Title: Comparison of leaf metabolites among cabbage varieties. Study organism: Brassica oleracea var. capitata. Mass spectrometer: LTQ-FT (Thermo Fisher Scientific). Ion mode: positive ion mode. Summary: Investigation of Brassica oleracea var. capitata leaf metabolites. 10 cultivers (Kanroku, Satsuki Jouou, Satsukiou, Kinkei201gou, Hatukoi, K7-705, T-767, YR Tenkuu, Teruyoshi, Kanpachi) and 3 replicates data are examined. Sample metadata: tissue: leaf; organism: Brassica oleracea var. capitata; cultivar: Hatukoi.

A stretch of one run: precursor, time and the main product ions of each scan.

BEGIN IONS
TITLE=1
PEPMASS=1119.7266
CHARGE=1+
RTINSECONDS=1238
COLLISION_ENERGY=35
910.4938 46
1092.6990 36
1101.2135 100
END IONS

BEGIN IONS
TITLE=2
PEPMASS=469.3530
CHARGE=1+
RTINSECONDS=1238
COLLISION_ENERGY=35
212.2609 12
243.2898 21
368.9172 20
376.9868 14
378.1031 10
388.1500 25
388.7693 9
412.1303 20
451.0502 100
451.6671 16
END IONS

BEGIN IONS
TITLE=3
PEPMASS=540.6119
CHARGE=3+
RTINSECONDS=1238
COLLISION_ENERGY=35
219.2283 18
491.3072 46
498.0208 18
509.7042 22
523.2805 18
531.1013 34
591.9074 16
736.4195 100
737.0357 38
811.3350 12
END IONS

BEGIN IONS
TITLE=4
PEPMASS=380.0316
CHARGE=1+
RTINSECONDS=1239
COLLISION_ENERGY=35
311.9249 100
END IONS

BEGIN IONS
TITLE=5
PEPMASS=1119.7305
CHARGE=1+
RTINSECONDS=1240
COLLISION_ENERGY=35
672.3796 100
812.5813 31
814.7600 56
907.3667 95
1075.7281 46
1092.6871 98
END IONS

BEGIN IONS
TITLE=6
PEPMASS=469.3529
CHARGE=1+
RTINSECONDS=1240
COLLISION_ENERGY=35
195.2046 26
264.9991 50
335.3615 51
373.2224 22
387.7159 24
388.3562 64
425.0822 26
441.0938 29
451.0351 100
459.7163 40
END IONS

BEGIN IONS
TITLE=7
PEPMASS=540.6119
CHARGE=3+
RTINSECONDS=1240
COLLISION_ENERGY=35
189.2856 6
219.1850 100
236.6965 5
362.9376 5
472.1587 5
473.5432 6
476.3787 5
482.1188 4
513.2210 7
736.3577 17
END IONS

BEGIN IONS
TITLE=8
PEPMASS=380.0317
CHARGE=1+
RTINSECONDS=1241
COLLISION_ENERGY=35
311.9172 100
END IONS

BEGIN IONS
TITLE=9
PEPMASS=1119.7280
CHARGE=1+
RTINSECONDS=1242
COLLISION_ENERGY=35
659.5311 36
835.8879 53
847.5934 23
919.3363 42
949.1581 100
957.2126 39
1009.6748 88
1058.0052 60
1101.5659 22
END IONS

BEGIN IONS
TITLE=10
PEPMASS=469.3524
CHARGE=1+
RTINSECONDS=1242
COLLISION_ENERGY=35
283.2471 21
311.3498 28
355.1547 24
373.2608 25
388.9311 54
420.1200 26
423.1376 27
439.2589 33
450.9166 100
460.0152 20
END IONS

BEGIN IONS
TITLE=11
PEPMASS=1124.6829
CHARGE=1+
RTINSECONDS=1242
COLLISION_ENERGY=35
994.5840 5
995.5919 6
1037.6187 2
1038.6475 4
1065.6616 76
1066.5969 100
1095.7316 3
1096.6926 3
1105.6619 16
1106.6504 26
END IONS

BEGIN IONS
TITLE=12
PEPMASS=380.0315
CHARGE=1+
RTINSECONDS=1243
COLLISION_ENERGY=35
311.9278 100
END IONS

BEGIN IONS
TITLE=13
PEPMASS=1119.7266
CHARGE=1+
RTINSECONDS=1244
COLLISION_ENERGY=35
742.9140 15
787.6670 42
809.9215 100
851.2883 38
860.6300 73
873.7131 69
893.9753 33
977.2170 68
1101.7065 51
END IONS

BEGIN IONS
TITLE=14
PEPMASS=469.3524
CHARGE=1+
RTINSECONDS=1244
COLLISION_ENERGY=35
235.2185 14
338.0430 16
393.0934 14
398.1338 20
412.4680 16
420.0101 25
422.9201 100
450.9088 58
451.7992 54
460.3434 34
END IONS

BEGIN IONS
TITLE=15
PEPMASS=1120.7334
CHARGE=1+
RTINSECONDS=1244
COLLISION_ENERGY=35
570.7306 56
575.8298 33
778.2993 38
879.7441 29
890.1437 92
1003.2400 31
1007.5802 85
1010.6213 100
1079.1140 33
1093.7064 54
END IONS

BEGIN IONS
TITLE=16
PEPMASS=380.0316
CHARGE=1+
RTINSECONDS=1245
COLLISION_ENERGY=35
311.9081 100
END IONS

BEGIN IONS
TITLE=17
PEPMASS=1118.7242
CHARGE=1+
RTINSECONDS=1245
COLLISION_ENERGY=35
397.4072 14
410.4294 31
762.2310 18
844.5306 22
894.3881 15
895.1082 16
989.2040 27
1075.8285 18
1086.6179 100
1103.5337 23
END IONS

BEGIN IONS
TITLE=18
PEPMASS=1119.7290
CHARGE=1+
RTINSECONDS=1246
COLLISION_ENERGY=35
649.0199 34
833.8326 90
837.1991 32
895.2490 9
976.2697 30
990.5477 100
1007.7496 9
1091.7887 88
1101.8867 23
END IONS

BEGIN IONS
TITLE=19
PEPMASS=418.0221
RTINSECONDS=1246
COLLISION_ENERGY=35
209.9822 2
289.0296 15
339.0249 100
342.9963 1
END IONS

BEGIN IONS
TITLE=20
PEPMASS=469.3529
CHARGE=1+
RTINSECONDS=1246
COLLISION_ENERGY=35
296.1580 16
320.2941 17
321.3124 24
381.3261 17
388.1340 38
423.0322 68
433.0931 31
451.1189 100
452.2760 16
454.3232 24
END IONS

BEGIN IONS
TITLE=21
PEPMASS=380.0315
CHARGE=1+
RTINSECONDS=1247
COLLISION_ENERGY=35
311.9681 100
END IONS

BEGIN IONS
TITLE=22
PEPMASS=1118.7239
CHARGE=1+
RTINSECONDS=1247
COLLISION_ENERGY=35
340.1840 41
682.5194 27
793.3430 51
834.9839 9
865.6819 61
882.2585 71
894.4911 16
956.4586 65
996.5939 25
1070.1509 100
END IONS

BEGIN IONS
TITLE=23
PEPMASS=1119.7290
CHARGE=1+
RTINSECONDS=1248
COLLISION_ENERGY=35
476.4195 26
509.2333 12
708.9088 76
942.6849 36
950.6365 98
989.8054 80
1083.2524 22
1101.0977 100
END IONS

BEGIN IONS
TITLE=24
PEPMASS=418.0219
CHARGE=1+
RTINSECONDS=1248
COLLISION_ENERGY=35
210.0371 2
289.0436 14
339.0978 100
END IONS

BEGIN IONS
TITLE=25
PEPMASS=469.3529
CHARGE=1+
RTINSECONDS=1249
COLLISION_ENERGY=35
307.2343 14
355.3849 18
387.0053 18
388.2773 20
410.1729 15
422.9516 36
437.0346 34
451.1639 100
452.3449 15
453.8779 24
END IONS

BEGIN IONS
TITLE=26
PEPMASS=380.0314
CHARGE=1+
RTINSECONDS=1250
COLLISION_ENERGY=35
311.9001 100
END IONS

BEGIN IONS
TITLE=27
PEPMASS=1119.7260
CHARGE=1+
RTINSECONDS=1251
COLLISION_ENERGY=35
462.0329 39
784.6381 100
837.5355 94
891.1549 31
941.1307 31
985.3999 21
1059.9324 56
1061.4761 50
1071.1777 63
1099.6646 92
END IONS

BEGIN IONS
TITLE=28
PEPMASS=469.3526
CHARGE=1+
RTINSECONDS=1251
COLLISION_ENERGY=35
379.1909 26
394.0608 40
400.0642 38
414.3028 23
417.2137 60
422.6944 100
450.4176 45
451.4994 33
453.4341 49
460.8561 26
END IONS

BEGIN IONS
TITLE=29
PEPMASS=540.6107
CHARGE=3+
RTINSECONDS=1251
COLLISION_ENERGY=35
187.1761 15
410.0617 32
419.1295 10
481.5949 38
491.0387 35
507.9450 33
512.2087 31
523.0167 28
736.3121 100
808.4565 15
END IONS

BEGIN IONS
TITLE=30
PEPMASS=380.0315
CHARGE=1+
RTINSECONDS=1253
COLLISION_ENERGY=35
311.9582 100
END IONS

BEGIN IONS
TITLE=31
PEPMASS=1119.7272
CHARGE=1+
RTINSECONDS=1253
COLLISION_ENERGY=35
687.1510 21
767.1055 19
895.3850 18
910.0383 18
935.0663 44
1052.7957 43
1055.5612 28
1087.6117 70
1091.9028 51
1096.5754 100
END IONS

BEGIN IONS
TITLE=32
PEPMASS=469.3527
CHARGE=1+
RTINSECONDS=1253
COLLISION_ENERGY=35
304.1777 47
320.2055 43
329.2830 46
346.3422 42
381.3626 74
414.2773 59
423.3266 81
429.6507 41
433.2760 40
451.2387 100
END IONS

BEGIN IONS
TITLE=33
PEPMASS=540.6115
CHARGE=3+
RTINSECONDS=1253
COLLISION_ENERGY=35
188.1988 22
276.1340 41
280.1325 30
444.2901 28
491.4808 100
497.4426 33
522.1987 82
523.2845 98
524.5374 71
784.5087 37
END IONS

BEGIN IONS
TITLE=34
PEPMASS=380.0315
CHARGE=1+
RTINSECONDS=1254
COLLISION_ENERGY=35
311.9286 100
END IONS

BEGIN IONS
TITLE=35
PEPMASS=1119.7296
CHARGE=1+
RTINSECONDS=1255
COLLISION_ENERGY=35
570.1844 44
807.0369 37
962.8098 100
986.5597 73
1021.3694 23
1029.4169 25
1044.6185 39
1061.5103 96
1063.3473 80
1098.4971 40
END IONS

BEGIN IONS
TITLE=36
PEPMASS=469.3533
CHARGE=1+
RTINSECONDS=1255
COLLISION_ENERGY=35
289.1801 64
308.1301 40
321.0723 39
388.8424 33
404.4146 81
432.0948 100
433.9669 33
437.2874 33
451.4237 73
455.1742 87
END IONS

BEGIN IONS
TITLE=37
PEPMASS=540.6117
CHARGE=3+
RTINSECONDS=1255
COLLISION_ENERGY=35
253.2695 38
349.2430 45
377.8811 24
491.1411 86
522.6253 40
523.3565 30
525.6221 24
526.3782 32
627.4250 26
736.4209 100
END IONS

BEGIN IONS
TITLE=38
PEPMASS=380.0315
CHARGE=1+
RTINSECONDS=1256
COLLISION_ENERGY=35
311.9112 100
END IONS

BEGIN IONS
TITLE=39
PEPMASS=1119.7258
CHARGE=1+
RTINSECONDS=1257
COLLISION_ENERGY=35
627.1804 50
876.0681 71
892.0139 33
915.0114 100
962.9403 79
1076.8314 26
END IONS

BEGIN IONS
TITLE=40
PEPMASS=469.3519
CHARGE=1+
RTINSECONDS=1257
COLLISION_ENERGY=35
243.1937 20
304.0841 100
307.0502 33
322.0957 43
328.8525 32
348.3119 21
394.4169 34
437.7664 31
450.9880 54
459.9657 21
END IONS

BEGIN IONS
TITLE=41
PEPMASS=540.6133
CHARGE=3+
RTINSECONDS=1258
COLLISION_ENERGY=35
441.0229 42
466.3184 35
467.4710 22
491.2213 23
504.1622 33
506.5316 30
509.9064 29
523.3325 21
736.2421 69
737.0643 100
END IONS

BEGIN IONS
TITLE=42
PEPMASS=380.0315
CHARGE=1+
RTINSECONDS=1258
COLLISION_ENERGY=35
311.9469 100
END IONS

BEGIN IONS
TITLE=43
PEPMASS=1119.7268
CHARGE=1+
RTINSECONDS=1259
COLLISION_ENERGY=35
647.0404 81
668.4149 39
811.2367 97
1045.0970 100
1101.6831 28
END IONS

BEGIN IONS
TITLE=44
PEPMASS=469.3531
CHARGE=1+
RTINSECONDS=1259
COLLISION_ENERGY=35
276.2491 11
298.3430 6
304.1494 100
306.9772 10
322.0526 26
339.9725 11
341.6973 11
413.1746 13
442.4125 10
451.2325 21
END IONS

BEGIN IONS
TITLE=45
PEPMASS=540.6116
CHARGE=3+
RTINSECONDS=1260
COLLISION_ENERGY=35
363.4032 12
379.1395 28
404.8995 11
416.2852 22
475.5114 30
491.8555 19
509.4697 26
526.0621 11
557.1783 11
736.4439 100
END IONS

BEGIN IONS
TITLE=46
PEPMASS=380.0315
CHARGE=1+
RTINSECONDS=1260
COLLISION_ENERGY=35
311.9131 100
END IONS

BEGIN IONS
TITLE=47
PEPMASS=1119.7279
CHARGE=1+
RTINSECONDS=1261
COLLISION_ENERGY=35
397.3383 39
535.1779 56
701.4011 28
784.4684 98
877.6576 78
925.4475 33
957.0801 100
1078.4664 17
1083.2837 34
1091.9299 58
END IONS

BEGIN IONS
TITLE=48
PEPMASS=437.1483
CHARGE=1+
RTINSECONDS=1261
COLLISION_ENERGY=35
130.1323 1
179.1735 2
308.0485 100
END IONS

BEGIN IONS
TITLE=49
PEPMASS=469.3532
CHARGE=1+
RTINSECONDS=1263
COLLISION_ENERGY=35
304.1105 100
322.2662 18
340.2275 15
392.9387 12
394.1848 20
423.2763 17
432.3202 11
449.2156 15
451.0895 35
460.1562 22
END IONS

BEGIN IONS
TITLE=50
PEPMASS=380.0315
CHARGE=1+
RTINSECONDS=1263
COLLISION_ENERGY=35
311.9348 100
END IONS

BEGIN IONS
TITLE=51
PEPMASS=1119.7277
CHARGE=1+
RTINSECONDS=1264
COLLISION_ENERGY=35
739.9427 43
757.1066 79
887.8656 32
893.6948 72
909.2406 37
930.4559 35
956.8776 100
1031.0759 63
1091.3000 62
1101.3411 67
END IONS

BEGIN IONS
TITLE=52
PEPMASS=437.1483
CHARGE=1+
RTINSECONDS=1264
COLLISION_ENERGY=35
130.1870 1
179.0470 2
308.0925 100
END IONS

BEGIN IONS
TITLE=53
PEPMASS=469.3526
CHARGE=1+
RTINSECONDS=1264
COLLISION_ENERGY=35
166.1650 9
220.8803 13
304.2164 100
322.0718 40
329.7414 14
364.8332 35
377.0447 12
422.9268 23
425.9321 12
451.1264 26
END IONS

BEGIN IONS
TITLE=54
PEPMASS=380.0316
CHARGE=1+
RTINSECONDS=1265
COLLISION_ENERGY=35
311.9221 100
END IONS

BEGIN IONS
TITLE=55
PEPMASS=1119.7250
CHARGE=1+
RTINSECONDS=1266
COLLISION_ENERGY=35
460.9879 14
532.3983 41
893.6243 23
1013.7363 25
1021.7278 100
1055.5305 16
1087.7311 32
1094.6194 24
END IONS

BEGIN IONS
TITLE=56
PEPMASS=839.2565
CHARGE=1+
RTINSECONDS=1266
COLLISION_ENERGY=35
309.0234 23
351.0203 14
369.0578 100
421.0945 3
470.9824 65
677.1015 4
695.1729 4
708.1238 5
750.8599 3
820.1807 5
END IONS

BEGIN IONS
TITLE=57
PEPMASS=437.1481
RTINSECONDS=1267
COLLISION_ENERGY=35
130.2003 1
179.1813 2
308.0804 100
END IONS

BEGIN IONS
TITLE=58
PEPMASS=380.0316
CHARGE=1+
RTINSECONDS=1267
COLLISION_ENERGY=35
311.9682 100
END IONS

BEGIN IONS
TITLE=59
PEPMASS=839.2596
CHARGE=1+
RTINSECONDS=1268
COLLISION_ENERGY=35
308.9546 18
351.2004 10
369.0317 100
471.0330 86
625.2812 7
677.1579 4
708.3954 14
709.0809 6
820.3738 6
829.4883 7
END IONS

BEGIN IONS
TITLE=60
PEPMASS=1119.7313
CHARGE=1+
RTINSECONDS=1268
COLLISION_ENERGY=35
728.4337 35
763.3165 15
768.1456 100
821.1990 75
847.5784 34
895.6243 35
957.9923 18
984.9032 23
1075.4163 17
1088.4502 78
END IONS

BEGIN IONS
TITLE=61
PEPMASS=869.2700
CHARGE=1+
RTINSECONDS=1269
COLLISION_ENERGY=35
320.9976 5
339.1180 56
351.1846 11
369.1739 100
500.4481 8
501.1069 44
531.3838 4
686.9675 5
707.1416 24
837.4795 5
END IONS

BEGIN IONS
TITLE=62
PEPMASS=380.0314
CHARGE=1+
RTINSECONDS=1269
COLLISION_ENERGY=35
311.9661 100
END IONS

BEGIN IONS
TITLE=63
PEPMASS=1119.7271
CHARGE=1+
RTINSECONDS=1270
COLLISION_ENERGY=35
559.6262 5
782.2137 15
799.6209 22
828.6899 21
841.6573 9
893.8787 100
962.3544 27
1062.7307 39
END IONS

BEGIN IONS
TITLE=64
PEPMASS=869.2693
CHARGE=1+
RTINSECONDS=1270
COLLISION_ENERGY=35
339.1513 65
350.9901 17
369.0584 100
500.9272 43
706.8300 32
737.1157 7
803.7285 5
840.3419 5
850.3099 6
851.3067 6
END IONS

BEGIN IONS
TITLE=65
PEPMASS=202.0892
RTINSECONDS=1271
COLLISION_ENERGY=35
79.1037 4
81.1176 4
88.0560 1
113.0544 53
122.1580 2
130.1025 2
132.0409 62
156.1349 14
159.0569 9
185.0224 100
END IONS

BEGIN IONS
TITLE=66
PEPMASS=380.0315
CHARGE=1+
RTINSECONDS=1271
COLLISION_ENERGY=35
311.9277 100
END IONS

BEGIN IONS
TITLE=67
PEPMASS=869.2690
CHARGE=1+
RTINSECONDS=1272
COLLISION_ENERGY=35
320.7136 13
339.0751 46
368.9709 100
500.8403 46
657.3316 7
693.0851 7
707.2855 8
750.9152 10
786.8223 7
851.0416 11
END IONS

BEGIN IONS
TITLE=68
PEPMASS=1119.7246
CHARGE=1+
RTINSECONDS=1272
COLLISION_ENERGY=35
504.4050 23
563.9734 40
833.0569 26
876.6720 17
893.0979 35
895.7865 64
918.4733 100
957.5615 60
962.3728 85
970.1774 36
END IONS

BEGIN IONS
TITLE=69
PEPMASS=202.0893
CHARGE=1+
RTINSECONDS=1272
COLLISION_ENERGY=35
77.0829 1
96.9220 2
98.0995 24
113.0829 59
122.0884 2
130.0787 1
132.0292 56
156.1585 18
159.0473 10
184.9630 100
END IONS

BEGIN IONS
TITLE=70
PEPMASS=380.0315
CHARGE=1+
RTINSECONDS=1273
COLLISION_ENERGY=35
311.9291 100
END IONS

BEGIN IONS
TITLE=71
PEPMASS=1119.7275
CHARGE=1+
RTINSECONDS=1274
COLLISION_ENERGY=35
481.5205 32
486.4834 42
665.3632 49
713.9221 100
760.1501 30
785.4660 31
846.0804 19
876.0164 29
894.1049 72
1047.5164 18
END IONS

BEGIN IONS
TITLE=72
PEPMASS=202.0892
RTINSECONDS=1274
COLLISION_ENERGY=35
81.1049 4
88.0312 1
97.1114 1
113.0863 59
122.0879 2
131.9886 62
156.1824 16
159.1310 10
174.0625 1
184.8863 100
END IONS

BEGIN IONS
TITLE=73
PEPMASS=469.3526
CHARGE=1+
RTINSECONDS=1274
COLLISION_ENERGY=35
353.2635 8
371.1697 13
415.7421 5
419.3928 6
423.1258 15
433.2450 6
451.0811 100
452.8915 10
453.5272 7
459.6845 7
END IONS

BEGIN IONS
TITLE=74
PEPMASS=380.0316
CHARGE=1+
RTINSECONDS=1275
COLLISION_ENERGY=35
311.9274 100
END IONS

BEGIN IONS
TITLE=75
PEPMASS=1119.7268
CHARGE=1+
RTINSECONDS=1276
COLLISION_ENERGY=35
668.5703 43
761.0629 12
772.3525 59
781.1549 17
972.2820 25
999.7069 100
1042.6339 11
1071.0640 29
1083.6074 10
1100.7759 21
END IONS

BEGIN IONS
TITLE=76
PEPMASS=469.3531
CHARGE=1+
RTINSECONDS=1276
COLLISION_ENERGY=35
276.9717 3
336.2656 4
387.6626 6
389.8443 4
395.4107 3
422.9573 6
433.2711 6
451.0594 100
452.7561 3
459.3642 11
END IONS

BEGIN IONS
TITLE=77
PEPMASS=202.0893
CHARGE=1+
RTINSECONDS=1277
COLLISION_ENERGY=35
102.1179 2
113.0901 64
121.9928 2
132.0350 63
139.1635 1
156.1987 21
158.9976 9
174.1241 2
184.9444 100
END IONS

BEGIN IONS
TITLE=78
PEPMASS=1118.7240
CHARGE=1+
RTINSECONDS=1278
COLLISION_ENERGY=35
313.0661 100
457.9516 17
570.1599 13
647.2411 22
668.2418 21
762.2343 15
1060.6896 50
END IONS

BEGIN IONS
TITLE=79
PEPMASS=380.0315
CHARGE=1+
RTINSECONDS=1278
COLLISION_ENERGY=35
311.9310 100
END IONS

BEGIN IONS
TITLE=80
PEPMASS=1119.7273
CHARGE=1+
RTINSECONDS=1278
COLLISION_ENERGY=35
452.5181 15
569.2467 16
650.6978 26
863.1223 18
984.8635 14
1052.8914 9
1087.2294 9
1091.0964 44
1098.9736 100
1101.0837 10
END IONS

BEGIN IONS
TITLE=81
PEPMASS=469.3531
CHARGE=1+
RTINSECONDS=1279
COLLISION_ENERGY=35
283.1057 4
287.0251 7
340.1798 6
357.2228 4
423.0423 3
425.0837 7
434.0680 6
438.7062 4
451.1637 100
452.5153 6
END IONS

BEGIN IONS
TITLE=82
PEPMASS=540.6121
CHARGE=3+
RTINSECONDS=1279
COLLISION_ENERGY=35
237.0670 15
318.5178 37
348.6749 18
427.4119 17
478.3754 24
497.8482 47
516.6918 41
522.0251 27
532.0887 61
736.4424 100
END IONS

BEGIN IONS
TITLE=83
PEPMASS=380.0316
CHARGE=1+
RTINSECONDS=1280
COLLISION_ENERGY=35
311.9319 100
END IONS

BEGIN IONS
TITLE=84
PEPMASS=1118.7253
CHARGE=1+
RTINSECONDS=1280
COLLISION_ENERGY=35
560.1219 14
600.3477 27
732.2249 15
759.9650 21
762.0718 18
817.0197 19
832.0270 16
1033.5676 100
1086.3900 45
1099.8462 16
END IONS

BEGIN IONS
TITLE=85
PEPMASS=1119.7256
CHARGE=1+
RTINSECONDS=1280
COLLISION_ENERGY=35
350.2139 11
570.2305 14
644.0735 13
676.8456 25
733.8298 24
779.4547 14
995.9546 100
1083.0800 29
1089.0725 18
1102.2595 14
END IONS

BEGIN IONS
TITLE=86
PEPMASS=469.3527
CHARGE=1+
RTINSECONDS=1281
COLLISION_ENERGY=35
277.1939 9
349.3083 8
351.3187 13
377.3544 8
378.9935 14
426.5085 10
432.8922 9
434.1259 14
451.0763 100
452.2425 10
END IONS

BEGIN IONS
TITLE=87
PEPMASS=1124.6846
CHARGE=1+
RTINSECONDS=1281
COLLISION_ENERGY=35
864.4973 2
994.5801 4
995.6062 7
1037.6810 2
1038.7031 4
1065.6647 45
1066.6426 100
1096.6201 3
1105.6508 11
1106.6343 24
END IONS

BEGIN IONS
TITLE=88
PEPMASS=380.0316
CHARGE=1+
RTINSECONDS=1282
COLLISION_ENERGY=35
311.8774 100
END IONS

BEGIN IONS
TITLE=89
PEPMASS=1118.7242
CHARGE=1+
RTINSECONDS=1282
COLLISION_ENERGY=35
473.3416 30
759.8721 38
920.2750 45
952.6827 39
974.2004 68
1054.9048 38
1057.0259 80
1060.9608 100
1066.7812 82
1100.7280 92
END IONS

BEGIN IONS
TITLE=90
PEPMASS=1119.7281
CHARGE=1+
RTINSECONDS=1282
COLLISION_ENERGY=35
755.8885 82
801.5765 33
811.4059 54
890.9722 45
922.8051 100
956.5364 44
END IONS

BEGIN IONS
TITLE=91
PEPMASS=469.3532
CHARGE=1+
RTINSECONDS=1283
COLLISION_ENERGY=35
245.1985 11
339.0596 17
352.3966 17
390.7636 12
409.0723 15
412.3078 24
424.5123 12
451.0972 100
451.9710 21
453.5532 17
END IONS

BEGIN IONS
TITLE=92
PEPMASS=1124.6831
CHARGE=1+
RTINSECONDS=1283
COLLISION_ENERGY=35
994.5564 7
995.5897 7
1037.6654 3
1038.6877 3
1065.6694 86
1066.6404 100
1095.6028 3
1096.6487 4
1105.6213 20
1106.6267 26
END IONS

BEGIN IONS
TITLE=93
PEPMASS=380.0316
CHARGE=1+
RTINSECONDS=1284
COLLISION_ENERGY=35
311.9410 100
END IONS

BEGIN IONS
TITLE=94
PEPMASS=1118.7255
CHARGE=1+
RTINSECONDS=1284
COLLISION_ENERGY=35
712.1277 59
761.4141 38
798.4625 32
847.2894 25
893.3654 24
908.1174 28
1063.9421 100
1074.7362 66
1086.0319 91
1086.9458 100
END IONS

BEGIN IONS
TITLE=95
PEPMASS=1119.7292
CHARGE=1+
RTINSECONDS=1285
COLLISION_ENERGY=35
485.3335 13
763.4937 37
804.0209 19
816.2394 12
835.6853 21
884.3749 13
972.6852 12
1062.0117 63
1091.4983 26
1101.0237 100
END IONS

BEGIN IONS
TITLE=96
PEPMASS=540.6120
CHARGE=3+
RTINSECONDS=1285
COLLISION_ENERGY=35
189.0916 100
229.2637 68
310.2191 82
404.8579 82
448.4689 83
504.7764 97
505.8511 82
522.5413 94
681.4951 74
719.7608 100
END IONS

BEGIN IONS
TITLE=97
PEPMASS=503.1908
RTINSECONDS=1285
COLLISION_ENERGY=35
161.0364 9
175.1623 15
179.0550 3
217.1392 7
291.1449 20
311.0395 50
323.2416 100
341.0806 18
458.9152 8
485.0605 25
END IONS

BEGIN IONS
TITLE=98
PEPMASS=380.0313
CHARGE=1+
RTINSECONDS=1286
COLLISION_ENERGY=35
311.9731 100
END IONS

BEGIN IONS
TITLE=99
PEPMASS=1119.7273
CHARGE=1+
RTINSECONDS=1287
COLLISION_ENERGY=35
528.5132 100
533.4204 53
602.6282 44
679.1360 28
696.7774 27
893.1721 48
1048.3098 77
1066.5979 15
1083.5602 66
1093.5692 61
END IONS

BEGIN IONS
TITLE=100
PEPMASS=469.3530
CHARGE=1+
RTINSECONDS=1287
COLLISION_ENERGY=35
300.2909 24
306.9080 53
342.8826 23
413.2969 56
423.2570 38
427.2233 26
428.4418 25
440.1171 23
451.2918 100
453.0219 25
END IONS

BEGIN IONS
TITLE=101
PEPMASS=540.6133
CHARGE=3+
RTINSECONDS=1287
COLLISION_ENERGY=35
325.0965 37
343.1995 38
404.8102 42
441.3350 50
483.5663 33
504.4410 59
509.2515 36
519.5274 30
531.8437 54
736.4899 100
END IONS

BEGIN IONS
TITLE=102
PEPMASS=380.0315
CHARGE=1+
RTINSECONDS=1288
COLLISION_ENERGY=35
311.0933 3
311.9982 100
END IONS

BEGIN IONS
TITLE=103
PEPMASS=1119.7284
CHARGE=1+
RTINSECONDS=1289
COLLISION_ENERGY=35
609.6110 41
667.8029 21
790.1435 45
799.5052 50
802.2566 38
907.1118 43
927.3846 45
1007.9254 47
1035.6736 37
1092.8916 100
END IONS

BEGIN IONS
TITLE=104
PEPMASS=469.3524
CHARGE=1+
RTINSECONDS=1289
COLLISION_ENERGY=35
279.1766 22
307.2682 79
340.9479 27
387.3280 22
413.1869 57
423.2826 53
425.4252 36
438.8756 31
443.6855 23
451.1917 100
END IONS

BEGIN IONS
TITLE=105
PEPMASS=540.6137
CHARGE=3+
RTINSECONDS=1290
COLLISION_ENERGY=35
174.4199 20
189.2344 5
219.1149 100
236.3342 12
382.8705 7
404.8133 11
475.4585 6
505.0965 6
523.6053 10
736.2198 63
END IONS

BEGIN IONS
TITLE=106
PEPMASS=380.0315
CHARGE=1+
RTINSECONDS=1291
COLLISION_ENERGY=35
311.9541 100
END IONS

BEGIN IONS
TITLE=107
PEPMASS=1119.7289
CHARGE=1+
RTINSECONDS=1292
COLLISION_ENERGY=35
572.3313 82
650.4390 36
668.4314 34
700.2627 100
831.7740 75
863.5435 53
908.6509 22
949.7936 51
1039.2698 80
1083.2345 34
END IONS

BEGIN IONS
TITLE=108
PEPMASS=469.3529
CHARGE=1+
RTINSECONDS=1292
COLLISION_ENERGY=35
310.2897 42
379.2636 50
388.9129 41
409.2148 39
413.0037 48
415.9805 59
419.9615 50
434.1763 34
439.0710 83
451.1506 100
END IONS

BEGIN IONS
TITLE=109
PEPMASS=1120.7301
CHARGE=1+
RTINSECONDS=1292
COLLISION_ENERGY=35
569.6266 36
667.0003 30
751.3020 30
878.6709 57
879.6042 42
889.9436 60
948.6541 30
990.1560 77
994.5309 31
1093.7629 100
END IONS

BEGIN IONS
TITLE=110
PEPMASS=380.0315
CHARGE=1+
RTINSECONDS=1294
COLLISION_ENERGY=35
311.9106 100
END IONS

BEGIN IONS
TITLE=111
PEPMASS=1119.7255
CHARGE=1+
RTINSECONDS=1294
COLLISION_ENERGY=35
547.9856 46
649.3455 13
654.3214 100
728.4979 71
891.4500 9
957.2565 33
1091.9119 27
END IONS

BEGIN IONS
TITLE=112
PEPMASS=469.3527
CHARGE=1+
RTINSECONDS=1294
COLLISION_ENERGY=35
267.2964 17
307.8905 21
310.1738 100
338.2863 26
353.2312 15
395.8487 25
423.0907 32
441.1505 18
451.2130 38
460.0300 15
END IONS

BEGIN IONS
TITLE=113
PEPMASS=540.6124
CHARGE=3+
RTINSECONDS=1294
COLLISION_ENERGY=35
189.2213 31
219.1172 100
327.1786 15
361.2050 16
440.5206 20
510.2751 15
520.8967 47
522.8154 14
531.2689 13
736.3629 26
END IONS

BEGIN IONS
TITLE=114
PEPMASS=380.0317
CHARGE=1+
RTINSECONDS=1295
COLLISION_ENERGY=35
251.0771 1
311.9604 100
END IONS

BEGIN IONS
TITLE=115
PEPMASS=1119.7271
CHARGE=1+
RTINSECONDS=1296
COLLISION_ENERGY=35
654.2026 96
730.9981 48
777.4429 22
895.5820 92
955.2579 31
988.9761 47
990.2469 97
1011.1992 80
1061.5939 100
1091.8965 32
END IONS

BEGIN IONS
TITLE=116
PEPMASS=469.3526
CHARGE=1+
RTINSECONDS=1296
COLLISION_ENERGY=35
178.9269 5
309.2271 30
310.0853 100
337.9946 6
341.0928 6
379.3070 9
398.8601 5
422.8223 5
427.7034 12
450.8204 16
END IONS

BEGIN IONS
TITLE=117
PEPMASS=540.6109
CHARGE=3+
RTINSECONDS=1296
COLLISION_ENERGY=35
509.3755 8
509.9775 15
525.8259 6
555.3613 6
575.9751 5
582.7166 5
680.0966 9
718.4606 8
721.9434 5
736.5915 100
END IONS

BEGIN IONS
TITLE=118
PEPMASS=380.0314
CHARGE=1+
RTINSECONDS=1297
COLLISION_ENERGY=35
251.1397 2
311.8939 100
END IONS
